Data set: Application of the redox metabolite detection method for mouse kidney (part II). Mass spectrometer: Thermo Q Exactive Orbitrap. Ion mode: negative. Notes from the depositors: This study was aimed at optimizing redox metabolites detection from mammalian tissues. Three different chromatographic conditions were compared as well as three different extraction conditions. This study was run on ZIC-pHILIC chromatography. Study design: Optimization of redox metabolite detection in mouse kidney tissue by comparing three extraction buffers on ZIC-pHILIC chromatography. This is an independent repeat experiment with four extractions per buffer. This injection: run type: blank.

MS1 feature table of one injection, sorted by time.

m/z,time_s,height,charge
265.164,730,2.6e4,-
450.818,730,2.5e4,-
391.908,730,2.4e4,-
145.014,732,4.2e4,-
255.901,732,4.0e4,-
221.182,732,3.2e4,-
156.940,732,3.1e4,-
334.880,732,2.7e4,-
172.142,732,2.6e4,-
335.902,732,2.5e4,-
370.845,732,2.5e4,-
272.883,732,2.4e4,-
248.928,735,3.4e4,-
170.028,735,3.3e4,-
223.134,735,3.0e4,-
111.009,735,2.6e4,-
229.935,735,2.5e4,-
440.860,737,3.7e4,-
150.002,737,3.6e4,-
170.082,737,3.3e4,-
114.020,737,2.9e4,-
242.873,737,2.7e4,-
428.826,737,2.5e4,-
266.151,737,2.5e4,-
127.076,739,4.7e4,-
133.014,739,3.2e4,-
223.077,739,2.4e4,-
253.145,739,2.4e4,-
356.861,740,2.5e4,-
370.870,741,5.5e4,-
282.252,741,3.4e4,-
107.050,741,3.2e4,-
185.082,741,2.7e4,-
276.902,741,2.7e4,-
227.071,741,2.5e4,-
197.987,743,5.7e4,-
183.103,743,5.0e4,-
94.984,743,4.5e4,-
392.864,743,3.9e4,-
436.828,743,2.7e4,-
260.880,743,2.6e4,-
359.892,743,2.6e4,-
293.891,743,2.5e4,-
382.856,743,2.4e4,-
213.186,746,4.2e4,-
115.004,746,4.2e4,-
99.009,746,3.4e4,-
428.838,746,3.3e4,-
159.066,746,3.3e4,-
110.025,746,3.2e4,-
223.134,746,3.0e4,-
142.963,746,2.8e4,-
125.024,746,2.6e4,-
247.912,746,2.5e4,-
332.876,746,2.4e4,-
172.142,746,2.4e4,-
152.035,748,3.4e4,-
190.919,748,3.4e4,-
138.988,748,2.6e4,-
332.897,748,2.6e4,-
88.988,748,2.5e4,-
266.151,748,2.4e4,-
78.967,748,2.4e4,-
160.950,750,4.1e4,-
195.906,750,3.9e4,-
412.849,750,2.8e4,-
262.153,750,2.6e4,-
254.925,750,2.6e4,-
93.019,750,2.6e4,-
224.916,750,2.4e4,-
133.014,752,3.2e4,-
278.928,752,3.0e4,-
227.071,752,2.4e4,-
516.788,752,2.4e4,-
213.143,754,3.2e4,-
169.123,754,3.1e4,-
184.961,754,3.0e4,-
400.840,754,2.5e4,-
391.909,756,3.1e4,-
111.020,756,2.7e4,-
225.150,756,2.5e4,-
199.098,756,2.4e4,-
362.855,759,5.9e4,-
182.956,759,3.8e4,-
269.249,759,3.0e4,-
322.872,759,2.5e4,-
378.857,759,2.5e4,-
337.898,759,2.5e4,-
187.098,759,2.4e4,-
248.927,759,2.4e4,-
169.087,761,4.6e4,-
115.004,761,4.2e4,-
122.025,761,3.7e4,-
234.158,761,3.6e4,-
260.918,761,3.1e4,-
260.879,761,2.9e4,-
224.166,761,2.7e4,-
255.901,763,5.4e4,-
256.903,763,3.8e4,-
322.862,763,3.7e4,-
